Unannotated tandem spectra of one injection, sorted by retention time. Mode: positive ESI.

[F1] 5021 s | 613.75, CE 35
204.43:60; 450.42:53; 596.49:100

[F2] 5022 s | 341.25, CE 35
323.36:100

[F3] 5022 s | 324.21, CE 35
268.22:100

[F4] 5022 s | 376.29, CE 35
124.74:24; 247.01:12; 282.34:23; 300.32:26; 326.38:14; 341.28:100; 358.34:67; 359.11:35; 371.35:8

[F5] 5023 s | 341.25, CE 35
287.07:6; 307.39:9; 325.21:100

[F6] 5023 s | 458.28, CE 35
162.62:36; 166.12:56; 409.00:62; 440.39:100; 441.32:62

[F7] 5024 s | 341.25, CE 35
121.05:8; 135.00:17; 156.85:5; 211.25:6; 217.24:4; 231.12:14; 247.35:6; 298.25:5; 305.53:4; 323.24:100

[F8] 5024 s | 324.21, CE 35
268.22:100

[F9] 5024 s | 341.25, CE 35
307.32:11; 325.31:100

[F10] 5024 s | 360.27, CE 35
107.02:56; 121.28:47; 137.00:24; 141.05:33; 151.05:20; 164.86:11; 173.18:46; 192.83:39; 234.29:26; 247.14:17; 289.61:18; 328.80:84; 342.25:88; 342.87:100

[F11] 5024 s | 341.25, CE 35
143.14:6; 171.23:12; 187.28:8; 192.13:11; 204.25:4; 232.18:9; 235.58:7; 247.24:8; 248.37:8; 275.29:12; 293.11:24; 296.36:8; 311.34:11; 324.29:100

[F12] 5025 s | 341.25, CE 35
168.96:6; 323.30:100

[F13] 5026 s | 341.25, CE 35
217.20:8; 274.24:7; 325.32:100

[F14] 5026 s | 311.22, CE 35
181.21:9; 295.27:100

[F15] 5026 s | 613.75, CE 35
220.62:34; 269.47:37; 341.38:25; 553.44:90; 572.97:25; 574.98:100; 595.40:25; 597.15:25

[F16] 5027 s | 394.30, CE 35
247.57:35; 273.65:44; 341.39:22; 366.20:100; 373.30:47

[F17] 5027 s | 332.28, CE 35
109.38:100; 196.90:29; 207.01:14; 209.23:15; 227.22:17; 265.82:36; 279.17:83; 281.57:59; 314.96:26

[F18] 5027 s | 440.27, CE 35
157.11:15; 181.15:21; 191.87:16; 209.44:9; 217.17:8; 219.34:6; 222.98:20; 244.01:6; 283.30:9; 315.32:6; 352.12:18; 358.11:27; 404.45:19; 421.46:33; 422.17:100; 423.33:18

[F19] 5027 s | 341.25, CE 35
149.10:6; 161.07:12; 188.99:4; 217.44:7; 224.15:6; 236.40:4; 248.24:5; 261.32:5; 293.03:7; 311.14:9; 324.37:100

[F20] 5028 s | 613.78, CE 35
355.29:32; 369.23:12; 455.10:75; 534.27:36; 553.33:100

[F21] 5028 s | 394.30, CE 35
271.40:100; 341.47:21; 377.69:45

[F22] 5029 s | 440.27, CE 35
133.22:56; 136.95:41; 231.09:81; 261.34:25; 276.35:26; 281.26:100; 326.10:15; 356.77:39; 378.79:16; 396.19:36; 404.20:49; 405.06:25

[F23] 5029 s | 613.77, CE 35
324.75:56; 551.06:100

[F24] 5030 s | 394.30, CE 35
271.17:55; 283.77:33; 321.53:18; 323.36:71; 341.29:84; 368.46:72; 376.34:100; 377.74:74

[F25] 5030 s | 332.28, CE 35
136.89:100; 172.92:27; 257.93:25; 279.61:62; 313.74:52; 314.49:67; 315.24:57

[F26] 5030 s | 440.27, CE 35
134.83:40; 163.05:20; 233.22:43; 259.08:31; 353.26:100; 398.18:80; 422.57:20

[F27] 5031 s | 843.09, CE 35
430.33:51; 527.97:41; 784.08:69; 825.33:100

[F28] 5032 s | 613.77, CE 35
235.46:20; 293.07:100; 293.83:13; 472.28:66; 593.80:24

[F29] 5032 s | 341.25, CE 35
143.88:9; 152.38:5; 168.95:19; 174.19:14; 200.24:7; 217.56:17; 252.14:11; 275.09:35; 283.87:7; 293.16:25; 297.22:8; 300.00:9; 306.62:14; 311.39:12; 324.27:100

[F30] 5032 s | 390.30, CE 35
179.02:7; 211.09:9; 327.20:4; 341.29:100; 358.88:17; 387.07:6

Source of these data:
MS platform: LTQ-FT (Thermo Fisher Scientific)
This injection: blank or medium control
Data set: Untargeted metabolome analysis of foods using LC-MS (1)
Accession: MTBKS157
